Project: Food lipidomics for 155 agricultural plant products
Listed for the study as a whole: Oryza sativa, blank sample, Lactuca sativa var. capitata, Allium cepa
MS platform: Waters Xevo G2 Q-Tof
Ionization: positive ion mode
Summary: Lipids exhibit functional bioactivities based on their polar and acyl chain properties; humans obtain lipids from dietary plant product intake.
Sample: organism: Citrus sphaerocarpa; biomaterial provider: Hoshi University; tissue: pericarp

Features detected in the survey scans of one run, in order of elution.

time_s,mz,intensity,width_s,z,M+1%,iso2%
485,279.152,3.5e2,4,-,-,-
486,686.640,1.4e3,5,1,49,-
486,782.713,1.3e3,6,-,-,-
486,672.635,5.4e2,6,-,-,-
486,924.816,5.1e2,7,-,-,-
486,874.764,4.6e2,7,-,-,-
486,922.783,9.1e2,4,1,85,86
486,169.131,9.1e2,5,-,-,-
486,775.705,4.9e2,7,-,-,-
486,663.571,3.7e2,2,-,-,-
486,862.754,3.4e2,7,-,-,-
487,848.747,1.0e3,3,-,-,-
487,922.797,9.2e2,5,-,-,-
487,824.756,7.3e2,4,-,-,-
487,851.683,3.6e2,3,-,-,-
488,684.623,1.2e3,6,1,58,-
488,171.149,6.1e2,20,-,-,-
488,954.811,4.2e2,5,-,-,-
488,684.640,1.2e3,4,1,46,-
488,968.843,4.8e2,1,-,-,-
488,1071.354,4.1e2,4,1,41,-
488,654.615,1.1e3,3,-,-,-
488,147.932,8.1e2,19,-,-,-
488,783.724,7.3e2,3,-,-,-
488,1068.364,5.8e2,3,1,81,-
488,981.863,4.9e2,2,-,-,-
488,338.345,4.9e2,2,-,-,-
488,655.606,4.2e2,2,-,-,-
488,728.661,3.7e2,2,-,-,-
488,696.650,3.2e2,4,-,-,-
488,888.794,1.1e3,3,-,-,-
488,125.108,3.9e2,8,-,-,-
488,889.823,3.8e2,3,-,-,-
488,870.766,3.7e2,4,-,-,-
488,114.093,3.4e2,6,-,-,-
489,1068.337,4.3e2,5,-,-,-
489,139.122,4.2e2,5,-,-,-
489,724.696,3.4e2,2,-,-,-
489,391.285,1.4e3,8,1,36,-
489,809.741,8.3e2,7,-,-,-
489,771.517,8.2e2,4,-,-,-
489,773.527,6.4e2,3,-,-,-
489,149.933,5.5e2,6,-,-,-
489,1000.837,4.3e2,2,-,-,-
489,928.834,3.3e2,4,-,-,-
490,409.377,1.4e3,6,-,-,-
490,410.384,9.0e2,1,-,-,-
490,796.728,5.4e2,6,-,-,-
490,1069.326,5.0e2,5,-,-,-
490,301.217,3.4e2,3,-,-,-
490,849.768,6.7e2,6,1,60,-
490,1070.359,5.8e2,4,-,-,-
490,937.772,4.0e2,2,-,-,-
490,953.804,3.9e2,7,-,-,-
490,1002.857,3.6e2,2,-,-,-
490,1009.831,3.1e2,5,-,-,-
490,708.663,7.6e2,4,1,43,-
490,149.022,6.6e2,9,-,-,-
490,897.795,4.5e2,3,-,-,-
490,860.789,4.2e2,2,-,-,-
490,963.820,4.2e2,1,-,-,-
490,773.513,8.7e2,2,1,44,-
490,873.581,6.0e2,5,-,-,-
490,666.621,4.1e2,5,-,-,-
490,872.588,3.9e2,6,-,-,-
490,167.035,3.8e2,5,-,-,-
490,155.116,3.4e2,11,-,-,-
491,952.808,9.3e2,7,-,-,-
491,968.797,7.1e2,7,1,82,-
491,969.833,5.0e2,6,-,-,-
491,958.804,3.2e2,8,-,-,-
492,887.765,1.4e3,6,-,-,-
492,690.507,4.9e2,14,-,-,-
492,1010.862,4.9e2,4,-,-,-
492,917.828,3.3e2,7,-,-,-
493,928.800,1.0e3,5,-,-,-
493,894.725,5.9e2,7,-,-,-
493,962.843,4.7e2,6,-,-,-
493,990.894,3.3e2,8,-,-,-
494,943.808,1.4e3,6,-,-,-
494,893.698,1.1e3,7,1,70,-
494,1002.867,8.3e2,4,-,-,-
494,169.133,7.4e2,11,-,-,-
494,111.093,5.8e2,10,-,-,-
494,961.828,3.9e2,7,-,-,-
494,929.780,3.8e2,6,-,-,-
494,960.826,3.3e2,8,-,-,-
494,989.858,1.2e3,5,-,-,-
494,917.804,5.6e2,7,-,-,-
495,968.819,1.3e3,6,-,-,-
495,409.383,8.8e2,5,-,-,-
495,902.817,7.9e2,13,-,-,-
495,954.825,6.8e2,6,-,-,-
496,919.712,6.6e2,6,-,-,-
496,1016.880,5.7e2,5,-,-,-
496,951.803,5.1e2,5,-,-,-
496,946.783,5.0e2,7,-,-,-
496,868.794,4.8e2,8,-,-,-
497,903.744,1.4e3,9,1,61,-
497,904.724,6.5e2,7,-,-,-
497,904.764,6.4e2,8,-,-,-
497,714.503,4.6e2,12,-,-,-
498,147.930,9.3e2,4,-,-,-
498,970.824,4.4e2,12,-,-,-
498,129.101,4.2e2,14,-,-,-
499,190.961,5.3e2,3,-,-,-
499,688.483,3.2e2,6,-,-,-
499,188.957,1.1e3,15,-,-,-
499,877.786,4.6e2,2,-,-,-
499,824.758,4.3e2,5,-,-,-
500,714.672,1.0e3,4,-,-,-
500,713.655,5.1e2,6,-,-,-
501,920.698,1.1e3,4,-,-,-
501,170.127,8.5e2,9,-,-,-
501,928.827,5.7e2,3,-,-,-
501,912.821,5.7e2,6,-,-,-
501,655.602,3.4e2,6,-,-,-
501,955.815,3.1e2,6,-,-,-
502,169.137,5.9e2,4,-,-,-
502,714.520,4.4e2,4,-,-,-
502,837.772,4.4e2,7,1,52,-
502,939.834,1.4e3,3,-,-,-
502,909.770,5.1e2,4,-,-,-
502,942.814,4.6e2,5,-,-,-
502,623.547,3.9e2,4,-,-,-
503,870.776,9.5e2,4,-,-,-
503,938.818,4.3e2,4,-,-,-
503,862.726,3.9e2,3,-,-,-
503,698.643,3.3e2,7,-,-,-
503,834.743,7.8e2,3,-,-,-
503,824.748,5.4e2,3,-,-,-
503,966.845,4.4e2,4,-,-,-
504,909.803,1.2e3,7,-,-,-
504,874.783,5.9e2,3,-,-,-
504,410.380,4.3e2,6,-,-,-
504,897.810,4.2e2,2,-,-,-
504,874.726,3.4e2,3,-,-,-
504,674.616,3.1e2,3,-,-,-
504,924.798,1.2e3,3,-,-,-
504,111.090,6.1e2,6,-,-,-
504,697.673,4.7e2,2,-,-,-
504,984.882,3.5e2,3,-,-,-
504,704.635,1.3e3,2,1,51,-
504,896.777,9.0e2,3,-,-,-
504,863.783,6.8e2,5,1,86,-
504,983.838,3.7e2,2,-,-,-
504,923.772,3.3e2,1,-,-,-
504,1014.848,3.1e2,2,-,-,-
505,896.791,8.6e2,3,-,-,-
505,834.763,4.0e2,1,1,41,-
505,1028.880,3.7e2,6,-,-,-
505,392.293,3.1e2,3,-,-,-
505,902.802,7.2e2,6,-,-,-
505,936.812,4.9e2,3,-,-,-
505,409.386,1.4e3,5,-,-,-
505,924.809,1.3e3,4,1,76,-
505,763.716,4.8e2,4,-,-,-
505,973.854,3.4e2,7,-,-,-
505,984.865,3.2e2,5,-,-,-
505,423.361,3.1e2,2,-,-,-
506,890.817,7.0e2,2,-,-,-
506,762.698,5.5e2,5,-,-,-
506,892.729,3.1e2,5,-,-,-
506,873.718,6.4e2,4,-,-,-
506,865.800,5.1e2,3,-,-,-
506,427.378,5.0e2,4,-,-,-
506,147.929,8.9e2,2,-,-,-
506,762.716,6.7e2,3,-,-,-
506,188.959,5.2e2,5,-,-,-
506,199.167,3.1e2,6,-,-,-
506,913.837,3.0e2,2,-,-,-
506,912.805,1.2e3,1,-,-,-
506,169.131,1.1e3,3,-,-,-
506,902.827,8.7e2,3,-,-,-
506,929.836,8.7e2,4,-,-,-
506,1003.868,4.2e2,3,-,-,-
507,876.786,5.9e2,2,-,-,-
507,427.372,4.9e2,2,-,-,-
507,956.851,4.7e2,3,1,68,-
507,834.747,3.0e2,2,-,-,-
507,149.929,1.1e3,1,-,-,-
507,149.022,8.2e2,10,-,-,-
507,190.958,7.9e2,28,-,-,-
507,993.795,3.2e2,2,-,-,-
507,151.122,5.3e2,5,-,-,-
507,966.848,3.1e2,9,1,61,-
507,862.780,8.4e2,17,-,-,-
508,111.093,8.6e2,3,-,-,-
508,852.790,4.4e2,10,-,-,-
508,128.106,4.2e2,4,-,-,-
508,301.212,3.7e2,9,-,-,-
508,920.811,5.6e2,3,-,-,-
508,690.602,5.2e2,3,-,-,-
508,871.580,4.5e2,8,-,-,-
508,338.339,3.1e2,12,-,-,-
509,964.853,7.8e2,6,-,-,-
509,891.739,7.7e2,5,-,-,-
509,128.102,4.4e2,6,-,-,-
509,155.120,3.3e2,5,-,-,-
510,183.146,7.7e2,5,-,-,-
510,147.929,6.3e2,3,-,-,-
510,948.773,6.0e2,6,-,-,-
510,924.820,5.0e2,3,-,-,-
510,188.955,4.8e2,3,-,-,-
510,171.144,4.7e2,5,-,-,-
510,978.869,4.6e2,3,-,-,-
510,918.810,9.1e2,3,-,-,-
510,183.151,4.8e2,8,-,-,-
511,949.802,5.8e2,5,-,-,-
511,1143.376,3.2e2,4,-,-,-
512,877.800,1.2e3,10,-,-,-
512,803.731,1.1e3,4,-,-,-
512,990.860,8.6e2,7,1,44,-
512,895.720,5.6e2,5,-,-,-
512,944.845,5.2e2,4,-,-,-
512,428.378,4.9e2,5,-,-,-
512,851.578,4.8e2,5,-,-,-
512,1004.893,4.4e2,7,-,-,-
513,879.743,1.3e3,5,-,-,-
513,924.799,1.3e3,3,-,-,-
513,804.753,8.8e2,6,-,-,-
513,913.802,1.4e3,11,-,-,-
513,803.750,1.0e3,5,-,-,-
513,925.822,4.7e2,8,-,-,-
513,926.801,3.8e2,4,1,69,-
514,905.774,9.5e2,6,-,-,-
514,114.091,4.1e2,2,-,-,-
514,945.843,3.8e2,7,-,-,-
514,562.536,3.8e2,4,-,-,-
514,954.840,3.4e2,9,-,-,-
515,147.931,7.7e2,14,-,-,-
515,729.687,6.8e2,3,-,-,-
515,880.750,6.3e2,7,-,-,-
515,688.667,5.5e2,5,-,-,-
515,872.579,4.2e2,3,-,-,-
515,834.731,7.3e2,5,-,-,-
515,713.652,6.1e2,5,-,-,-
515,835.712,6.0e2,4,-,-,-
515,802.736,3.8e2,7,-,-,-
515,756.693,3.6e2,3,-,-,-
516,837.782,1.3e3,8,-,-,-
516,669.619,1.1e3,7,-,-,-
516,714.671,5.8e2,6,-,-,-
516,188.958,5.2e2,4,-,-,-
516,760.679,3.4e2,5,-,-,-
516,996.871,3.3e2,5,-,-,-
516,712.659,1.2e3,2,1,63,-
516,670.614,8.4e2,6,-,-,-
516,924.811,6.5e2,5,-,-,-
516,928.831,6.2e2,8,-,-,-
516,171.146,5.1e2,2,-,-,-
516,392.288,4.2e2,3,-,-,-
516,967.847,3.1e2,7,-,-,-
516,941.834,1.2e3,11,1,92,60
516,673.595,1.1e3,5,1,70,-
516,882.804,5.0e2,7,1,74,-
516,878.812,3.1e2,3,-,-,-
517,865.781,6.5e2,6,1,80,-
517,1377.219,5.8e2,5,-,-,-
517,906.748,4.7e2,5,-,-,-
517,683.651,3.5e2,7,-,-,-
517,369.346,3.4e2,6,-,-,-
518,865.766,1.1e3,6,-,-,-
518,177.164,8.7e2,6,-,-,-
518,825.782,7.1e2,6,-,-,-
518,882.789,6.6e2,7,1,56,-
518,695.562,4.6e2,6,-,-,-
518,718.636,3.6e2,7,-,-,-
518,392.773,3.4e2,6,-,-,-
519,658.656,1.4e3,7,1,42,-
519,299.273,1.4e3,7,1,20,-
519,795.502,1.1e3,6,1,52,-
519,231.208,9.5e2,5,-,-,-
519,923.812,7.5e2,7,-,-,-
519,690.503,5.6e2,10,-,-,-
519,943.858,5.5e2,7,-,-,-
519,658.628,5.5e2,4,-,-,-
519,245.224,5.1e2,9,-,-,-
519,273.255,5.0e2,7,-,-,-
519,163.146,4.6e2,8,-,-,-
519,906.802,4.4e2,9,-,-,-
519,109.100,3.7e2,4,-,-,-
519,838.798,3.7e2,9,-,-,-
519,123.115,3.6e2,7,-,-,-
519,189.162,3.4e2,6,-,-,-
519,714.517,3.3e2,12,-,-,-
520,1391.256,1.4e3,9,-,-,-
520,795.520,8.8e2,9,-,-,-
520,149.021,6.0e2,8,-,-,-
520,296.257,5.3e2,7,-,-,-
520,710.681,4.5e2,8,1,48,-
520,427.375,4.1e2,12,-,-,-
521,285.254,9.9e2,9,-,-,-
521,219.209,8.3e2,6,-,-,-
521,682.644,7.6e2,7,-,-,-
521,1397.196,7.3e2,6,1,53,-
521,149.131,4.7e2,11,-,-,-
521,139.123,3.4e2,10,-,-,-
522,903.803,1.1e3,7,-,-,-
522,793.493,6.7e2,5,-,-,-
522,149.928,5.2e2,9,-,-,-
523,904.835,7.0e2,8,-,-,-
523,128.108,4.3e2,16,-,-,-
524,217.200,6.0e2,5,-,-,-
524,871.577,4.6e2,7,-,-,-
524,129.100,4.1e2,11,-,-,-
525,392.282,3.7e2,20,-,-,-
525,128.105,3.4e2,5,-,-,-
525,167.033,3.4e2,6,-,-,-
526,817.761,5.7e2,4,1,80,-
526,931.848,5.1e2,5,-,-,-
526,338.342,4.1e2,5,-,-,-
526,714.488,3.4e2,9,-,-,-
527,169.135,8.6e2,10,-,-,-
527,151.122,3.9e2,10,-,-,-
527,876.770,5.1e2,4,-,-,-
527,929.825,4.7e2,8,-,-,-
527,257.223,3.2e2,3,-,-,-
528,864.811,5.8e2,3,-,-,-
529,853.789,4.5e2,6,-,-,-
529,893.823,4.3e2,3,-,-,-
529,1366.237,3.9e2,7,-,-,-
529,1392.226,5.2e2,7,-,-,-
529,734.683,4.7e2,4,-,-,-
529,898.798,3.7e2,3,-,-,-
529,964.822,1.4e3,3,-,-,-
529,976.853,1.1e3,6,-,-,-
529,169.132,7.2e2,44,-,-,-
529,149.024,7.2e2,31,-,-,-
529,170.132,6.9e2,13,-,-,-
530,1354.241,4.7e2,2,-,-,-
530,427.378,4.6e2,21,-,-,-
530,880.740,4.6e2,4,-,-,-
530,137.106,4.0e2,2,-,-,-
530,1406.241,3.3e2,5,-,-,-
530,1380.246,6.4e2,5,-,-,-
530,700.667,4.7e2,4,-,-,-
530,802.716,3.2e2,7,-,-,-
531,938.839,1.4e3,7,1,48,-
531,965.816,1.2e3,10,-,-,-
531,937.834,1.1e3,7,-,-,-
531,700.656,8.8e2,5,-,-,-
531,891.810,8.3e2,6,-,-,-
531,651.565,7.7e2,5,-,-,-
531,747.683,6.1e2,5,-,-,-
531,922.823,3.8e2,8,-,-,-
531,392.290,3.1e2,17,-,-,-
532,651.578,1.2e3,6,1,41,-
532,193.194,9.5e2,7,-,-,-
532,732.675,7.3e2,5,-,-,-
532,721.676,7.1e2,13,-,-,-
532,807.518,6.1e2,7,-,-,-
532,1597.438,3.6e2,4,-,-,-
533,809.506,1.0e3,5,-,-,-
533,1419.264,1.0e3,5,-,-,-
533,914.807,5.5e2,11,-,-,-
533,111.089,5.3e2,8,-,-,-
534,791.736,6.1e2,17,-,-,-
534,673.662,4.8e2,5,-,-,-
534,990.824,4.0e2,9,-,-,-
535,733.668,7.9e2,7,-,-,-
535,697.596,7.3e2,7,1,42,-
537,391.277,1.3e3,12,-,-,-
537,735.683,1.0e3,12,-,-,-
537,170.128,9.8e2,24,-,-,-
537,1386.217,9.7e2,5,-,-,-
537,781.503,5.9e2,9,-,-,-
537,714.514,5.1e2,15,-,-,-
537,944.855,4.1e2,5,-,-,-
537,137.130,4.1e2,27,-,-,-
537,151.119,3.7e2,8,-,-,-
538,675.604,1.3e3,10,-,-,-
538,149.132,1.1e3,13,-,-,-
538,218.194,1.1e3,11,-,-,-
538,298.269,9.3e2,9,-,-,-
538,300.289,7.0e2,9,-,-,-
538,135.118,6.9e2,12,-,-,-
538,1408.274,3.7e2,7,-,-,-
538,139.125,3.7e2,7,-,-,-
538,871.575,3.3e2,12,-,-,-
538,161.133,3.2e2,13,-,-,-
538,428.381,3.1e2,19,-,-,-
540,795.524,1.4e3,11,-,-,-
540,463.426,1.4e3,9,-,-,-
540,712.606,1.1e3,13,-,-,-
540,313.288,1.1e3,13,1,16,-
540,747.671,1.1e3,10,-,-,-
540,325.291,1.1e3,10,-,-,-
540,749.686,9.8e2,20,-,-,-
540,109.101,9.2e2,9,-,-,-
540,243.214,6.5e2,12,-,-,-
540,798.529,5.7e2,8,-,-,-
540,1378.250,5.5e2,8,-,-,-
540,121.102,5.3e2,8,-,-,-
540,297.261,4.9e2,9,-,-,-
540,953.842,4.6e2,10,-,-,-
540,273.257,4.4e2,10,-,-,-
540,215.180,3.8e2,9,-,-,-
540,943.838,3.4e2,13,-,-,-
542,1401.232,1.4e3,11,1,51,-
